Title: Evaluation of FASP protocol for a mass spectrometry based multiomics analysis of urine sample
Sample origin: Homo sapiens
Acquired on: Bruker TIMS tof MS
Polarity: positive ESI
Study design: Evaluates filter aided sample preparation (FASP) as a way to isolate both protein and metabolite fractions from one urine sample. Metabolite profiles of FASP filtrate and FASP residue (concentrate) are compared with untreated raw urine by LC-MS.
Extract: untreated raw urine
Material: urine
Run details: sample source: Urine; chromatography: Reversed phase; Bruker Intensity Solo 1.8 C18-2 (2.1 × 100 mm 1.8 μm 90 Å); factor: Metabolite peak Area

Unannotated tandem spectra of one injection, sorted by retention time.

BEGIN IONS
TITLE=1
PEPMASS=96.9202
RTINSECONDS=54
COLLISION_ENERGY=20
49.306 134
50.451 134
51.897 134
54.033 999
57.039 134
62.508 134
63.559 134
70.778 134
71.501 134
73.331 134
END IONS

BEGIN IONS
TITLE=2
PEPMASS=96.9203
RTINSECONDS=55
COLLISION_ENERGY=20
42.033 908
59.256 117
66.653 117
66.807 117
70.064 999
87.177 117
90.985 117
END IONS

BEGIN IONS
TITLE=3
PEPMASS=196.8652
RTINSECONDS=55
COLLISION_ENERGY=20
56.961 999
124.963 243
143.136 243
178.993 918
190.224 243
END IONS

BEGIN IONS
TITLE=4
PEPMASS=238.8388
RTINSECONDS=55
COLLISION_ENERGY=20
58.952 571
98.916 428
103.420 454
160.908 519
165.088 999
178.984 389
178.994 454
179.994 376
180.889 765
190.951 480
END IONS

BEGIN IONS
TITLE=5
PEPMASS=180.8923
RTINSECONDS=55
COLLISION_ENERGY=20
59.921 123
60.948 999
124.135 123
134.179 123
158.972 383
173.997 588
END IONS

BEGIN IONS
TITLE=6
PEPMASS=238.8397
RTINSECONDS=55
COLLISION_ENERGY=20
41.041 507
58.953 999
59.952 608
60.947 652
71.952 478
89.057 680
118.989 608
178.992 478
180.899 811
197.006 724
END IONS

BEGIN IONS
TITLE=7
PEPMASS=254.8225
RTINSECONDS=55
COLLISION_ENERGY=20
56.966 219
74.930 603
76.927 427
112.893 999
118.916 583
172.950 448
173.002 552
196.863 624
198.863 427
232.995 500
END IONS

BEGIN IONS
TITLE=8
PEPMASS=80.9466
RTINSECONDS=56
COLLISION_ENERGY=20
44.485 176
45.165 176
48.854 176
49.491 176
54.033 999
54.237 176
56.969 783
76.432 176
79.227 176
END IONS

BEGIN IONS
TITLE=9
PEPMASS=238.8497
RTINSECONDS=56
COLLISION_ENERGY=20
41.027 561
59.954 657
60.949 383
76.963 575
104.989 917
114.889 424
137.038 397
180.901 999
196.058 766
212.984 438
END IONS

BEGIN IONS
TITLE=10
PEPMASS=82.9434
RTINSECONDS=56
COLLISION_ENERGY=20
40.987 661
41.152 138
42.033 676
43.040 983
48.182 138
52.035 138
55.055 999
56.049 707
59.225 138
60.104 138
END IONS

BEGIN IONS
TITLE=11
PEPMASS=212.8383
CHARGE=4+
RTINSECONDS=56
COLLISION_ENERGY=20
42.111 599
45.370 599
46.798 599
51.918 599
56.823 599
60.467 599
66.448 599
84.573 599
89.977 599
212.839 999
END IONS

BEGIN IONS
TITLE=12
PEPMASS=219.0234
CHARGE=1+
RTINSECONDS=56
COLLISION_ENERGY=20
40.961 856
44.942 184
58.952 795
60.083 754
91.051 184
131.124 184
138.041 184
161.865 184
162.987 877
175.061 999
END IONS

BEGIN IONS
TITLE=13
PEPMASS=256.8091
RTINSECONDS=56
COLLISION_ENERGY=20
40.969 770
51.405 147
52.065 147
56.967 344
67.084 164
80.946 999
118.919 573
164.931 508
196.867 622
200.037 999
END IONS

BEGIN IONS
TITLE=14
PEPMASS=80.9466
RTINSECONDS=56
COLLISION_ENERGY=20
45.134 257
51.746 257
55.053 257
56.745 257
56.965 999
63.169 257
68.555 257
75.947 913
77.554 257
END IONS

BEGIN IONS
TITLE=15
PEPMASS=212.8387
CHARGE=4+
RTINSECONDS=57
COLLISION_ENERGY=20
45.032 999
52.654 184
68.730 184
86.166 184
92.887 184
100.801 184
124.753 184
125.245 184
126.444 184
154.939 510
END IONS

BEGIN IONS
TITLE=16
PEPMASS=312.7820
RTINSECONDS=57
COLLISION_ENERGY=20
40.961 386
43.017 259
80.946 396
112.894 830
177.022 201
180.921 238
196.865 999
214.054 206
254.898 190
276.823 185
END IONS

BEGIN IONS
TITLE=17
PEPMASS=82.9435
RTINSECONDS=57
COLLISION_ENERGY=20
41.025 999
42.865 195
43.950 195
58.732 195
61.501 195
66.026 195
68.264 195
END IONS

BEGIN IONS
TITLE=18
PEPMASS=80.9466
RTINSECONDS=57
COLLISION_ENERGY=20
42.178 108
44.174 108
54.033 999
65.214 108
69.894 108
78.858 108
END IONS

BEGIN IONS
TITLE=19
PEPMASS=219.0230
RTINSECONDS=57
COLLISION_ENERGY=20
40.961 350
50.666 117
60.558 117
61.047 428
66.366 117
84.909 999
85.096 117
100.923 130
101.736 117
102.941 519
END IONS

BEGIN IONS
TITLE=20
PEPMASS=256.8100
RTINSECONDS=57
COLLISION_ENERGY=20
40.962 682
80.945 500
84.958 999
98.732 150
114.891 599
117.652 150
164.927 699
192.991 166
196.860 866
201.021 300
END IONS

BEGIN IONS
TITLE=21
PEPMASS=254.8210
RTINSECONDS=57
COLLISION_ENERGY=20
40.961 564
47.590 161
80.703 145
80.946 999
83.527 145
112.892 854
136.928 564
175.906 532
196.860 660
196.892 161
END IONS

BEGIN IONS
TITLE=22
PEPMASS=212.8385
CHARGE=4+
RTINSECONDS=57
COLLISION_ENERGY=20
56.405 200
58.492 200
64.444 200
69.608 200
72.472 200
76.773 200
77.668 200
84.958 932
111.645 200
154.939 999
END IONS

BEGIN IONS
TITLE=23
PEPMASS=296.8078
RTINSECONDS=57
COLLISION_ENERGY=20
40.960 207
112.894 545
114.890 258
122.083 159
166.098 119
180.890 999
182.884 145
196.888 142
220.889 136
239.104 185
END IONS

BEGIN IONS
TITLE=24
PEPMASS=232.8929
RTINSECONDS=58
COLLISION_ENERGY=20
96.920 703
103.995 166
105.026 166
124.928 166
145.026 166
173.027 999
226.051 166
END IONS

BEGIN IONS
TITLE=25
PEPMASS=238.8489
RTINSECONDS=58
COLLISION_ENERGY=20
40.962 999
45.032 516
58.951 566
76.960 866
77.963 699
83.044 616
118.982 733
118.997 300
166.923 566
180.894 400
END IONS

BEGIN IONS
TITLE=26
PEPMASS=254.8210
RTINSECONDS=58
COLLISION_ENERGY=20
45.362 85
45.483 85
45.967 85
46.901 85
80.947 999
112.895 330
118.919 320
135.727 226
196.868 179
198.867 386
END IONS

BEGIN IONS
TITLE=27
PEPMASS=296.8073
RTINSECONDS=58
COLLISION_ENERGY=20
40.961 171
40.969 196
62.982 118
68.982 211
98.923 127
112.893 269
114.890 211
152.079 240
180.893 999
238.849 142
END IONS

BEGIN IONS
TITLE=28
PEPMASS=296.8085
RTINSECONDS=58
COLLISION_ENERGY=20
40.961 593
112.895 312
121.078 460
124.712 382
152.972 367
180.892 999
180.905 882
202.882 258
225.990 164
238.854 336
END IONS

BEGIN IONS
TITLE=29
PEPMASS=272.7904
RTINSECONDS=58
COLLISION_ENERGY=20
40.961 775
48.043 184
61.038 999
96.924 897
98.918 754
112.895 775
158.925 734
199.001 673
214.053 754
216.013 550
END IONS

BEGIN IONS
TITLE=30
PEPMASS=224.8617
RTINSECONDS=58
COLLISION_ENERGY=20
71.939 264
111.091 264
118.034 264
138.185 264
154.904 264
155.847 264
164.938 999
211.242 264
END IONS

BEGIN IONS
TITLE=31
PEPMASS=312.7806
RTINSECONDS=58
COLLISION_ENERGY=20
62.980 156
80.946 321
112.893 203
114.894 148
145.015 122
180.894 235
196.866 999
218.979 119
249.291 153
250.917 125
END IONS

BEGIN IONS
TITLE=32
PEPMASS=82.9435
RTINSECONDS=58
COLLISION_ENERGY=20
40.003 577
43.176 173
43.692 173
46.862 173
52.006 173
52.677 173
55.053 941
56.052 807
56.967 999
57.070 634
END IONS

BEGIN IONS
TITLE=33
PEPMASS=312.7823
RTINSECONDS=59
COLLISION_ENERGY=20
80.946 999
82.942 243
112.893 479
140.901 310
180.894 398
196.871 844
204.921 263
217.986 378
244.053 263
276.068 257
END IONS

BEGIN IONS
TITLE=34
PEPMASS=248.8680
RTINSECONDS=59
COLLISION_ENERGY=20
40.960 349
43.611 73
48.255 81
50.373 73
53.313 73
82.946 284
86.025 292
105.002 617
111.016 471
129.012 999
END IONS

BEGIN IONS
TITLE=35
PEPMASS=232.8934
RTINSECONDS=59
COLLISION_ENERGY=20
40.327 272
43.950 272
47.597 272
48.366 272
50.279 272
70.442 272
75.949 272
80.946 999
84.018 272
132.835 272
END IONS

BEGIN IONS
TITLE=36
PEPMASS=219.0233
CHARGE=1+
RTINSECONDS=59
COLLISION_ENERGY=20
40.961 486
78.048 243
78.112 243
78.944 891
85.945 243
133.165 999
158.901 783
198.112 270
200.197 837
207.132 243
END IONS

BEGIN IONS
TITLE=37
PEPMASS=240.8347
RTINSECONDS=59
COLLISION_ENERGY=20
46.986 861
84.017 861
120.951 947
120.977 930
139.016 947
145.043 827
158.959 999
165.954 930
172.975 827
180.975 568
END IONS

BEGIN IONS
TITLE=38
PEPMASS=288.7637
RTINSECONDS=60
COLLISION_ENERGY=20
40.961 901
96.918 181
112.895 999
114.892 514
166.933 220
168.061 284
169.983 186
172.963 127
180.901 113
230.027 240
END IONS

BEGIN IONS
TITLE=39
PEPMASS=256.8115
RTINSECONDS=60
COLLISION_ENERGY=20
51.159 61
80.946 344
82.945 257
102.922 243
118.918 999
136.932 412
154.940 223
197.869 277
198.871 216
200.375 67
END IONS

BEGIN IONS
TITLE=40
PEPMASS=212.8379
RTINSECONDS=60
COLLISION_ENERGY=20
76.963 999
161.054 999
179.826 999
206.201 999
END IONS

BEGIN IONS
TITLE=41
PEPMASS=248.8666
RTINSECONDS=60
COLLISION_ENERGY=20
45.913 164
55.980 926
57.008 164
65.981 999
85.080 164
126.104 164
129.016 490
147.022 654
159.208 164
191.038 672
END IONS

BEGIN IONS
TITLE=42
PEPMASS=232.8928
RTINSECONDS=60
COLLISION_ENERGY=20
41.550 230
41.883 230
43.715 819
44.494 230
46.829 230
47.669 230
88.076 999
113.983 768
164.874 819
164.926 819
END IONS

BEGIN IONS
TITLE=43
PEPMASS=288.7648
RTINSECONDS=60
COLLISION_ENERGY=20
40.963 827
73.816 874
80.949 796
112.895 937
114.893 999
149.955 890
194.875 593
196.877 968
214.053 640
248.047 671
END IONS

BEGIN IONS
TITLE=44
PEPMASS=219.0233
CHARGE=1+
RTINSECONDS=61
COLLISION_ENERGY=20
55.952 170
60.080 999
67.054 622
67.974 170
140.868 170
145.007 170
181.906 170
183.197 170
194.064 396
202.987 170
END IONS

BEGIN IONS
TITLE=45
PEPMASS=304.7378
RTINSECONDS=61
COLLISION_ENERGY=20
40.961 300
49.183 230
112.893 999
112.905 180
114.891 399
139.972 162
164.987 162
183.961 311
184.956 339
198.870 176
END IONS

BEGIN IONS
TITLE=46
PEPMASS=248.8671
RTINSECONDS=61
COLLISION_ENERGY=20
63.759 878
68.982 999
83.006 787
102.020 711
129.011 605
131.009 530
143.042 696
165.032 818
189.046 620
206.985 575
END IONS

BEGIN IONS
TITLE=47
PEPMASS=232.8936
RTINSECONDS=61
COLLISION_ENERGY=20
40.961 802
50.575 147
58.952 802
59.846 147
74.076 147
83.599 147
98.918 491
118.742 147
165.915 180
171.107 999
END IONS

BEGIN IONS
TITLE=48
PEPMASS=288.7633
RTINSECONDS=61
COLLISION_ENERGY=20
40.959 662
45.817 112
52.097 112
62.411 112
69.044 112
90.356 112
98.917 325
112.895 999
116.563 112
180.904 475
END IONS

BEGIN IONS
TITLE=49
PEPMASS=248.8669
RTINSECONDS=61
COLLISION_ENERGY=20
40.960 999
101.018 613
129.012 746
130.014 206
130.037 373
134.962 366
161.050 539
180.895 293
203.098 260
207.083 300
END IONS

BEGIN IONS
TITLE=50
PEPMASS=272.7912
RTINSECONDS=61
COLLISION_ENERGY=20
40.961 999
40.968 262
82.945 347
90.976 161
96.922 233
180.903 444
214.052 309
216.013 318
254.246 229
256.077 186
END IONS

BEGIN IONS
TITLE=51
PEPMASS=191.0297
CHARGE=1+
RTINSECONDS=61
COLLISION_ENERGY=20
42.985 390
85.081 999
116.993 813
130.084 610
131.088 694
149.020 626
END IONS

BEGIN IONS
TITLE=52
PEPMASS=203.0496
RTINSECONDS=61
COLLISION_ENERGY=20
55.054 903
84.078 999
84.958 768
85.933 173
98.985 922
101.111 173
104.872 173
144.990 711
163.005 807
174.226 173
END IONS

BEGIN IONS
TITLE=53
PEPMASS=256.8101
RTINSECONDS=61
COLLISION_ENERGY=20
67.482 506
80.946 999
82.944 376
136.920 753
136.937 376
136.957 337
154.938 571
214.963 584
226.894 428
232.982 519
END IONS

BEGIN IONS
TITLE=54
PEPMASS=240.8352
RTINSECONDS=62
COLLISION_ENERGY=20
45.031 519
58.953 529
61.039 490
61.949 323
62.058 343
112.892 480
119.968 578
126.014 392
143.038 999
157.004 372
END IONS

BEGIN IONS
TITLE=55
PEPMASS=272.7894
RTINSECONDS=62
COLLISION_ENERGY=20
40.961 999
43.056 714
83.021 928
158.939 442
179.061 728
186.018 442
198.874 414
215.945 542
216.011 485
254.241 271
END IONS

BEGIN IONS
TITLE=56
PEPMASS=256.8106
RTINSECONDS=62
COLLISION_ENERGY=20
40.961 317
80.948 999
82.940 196
122.925 238
136.927 412
165.048 270
177.026 259
196.866 185
200.035 233
213.997 180
END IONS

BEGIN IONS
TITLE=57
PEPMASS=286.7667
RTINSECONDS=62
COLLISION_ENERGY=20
40.961 200
112.894 999
114.891 412
123.897 112
136.602 112
142.493 412
209.030 487
226.889 475
230.026 150
240.858 662
END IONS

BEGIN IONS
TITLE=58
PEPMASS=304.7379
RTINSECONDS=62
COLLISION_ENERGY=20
58.064 330
80.947 304
109.961 356
112.894 999
112.976 374
164.916 348
180.892 313
186.913 217
189.025 495
230.733 278
END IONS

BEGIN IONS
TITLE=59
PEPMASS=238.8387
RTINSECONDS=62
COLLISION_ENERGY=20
40.006 564
40.992 427
45.034 999
58.953 465
83.020 534
119.028 359
143.038 907
161.048 397
179.060 389
180.983 374
END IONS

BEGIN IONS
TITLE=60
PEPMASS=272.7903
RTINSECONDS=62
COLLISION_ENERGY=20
40.961 999
80.947 179
96.919 321
97.789 119
114.969 165
134.923 183
156.997 142
198.863 160
214.053 371
226.037 188
END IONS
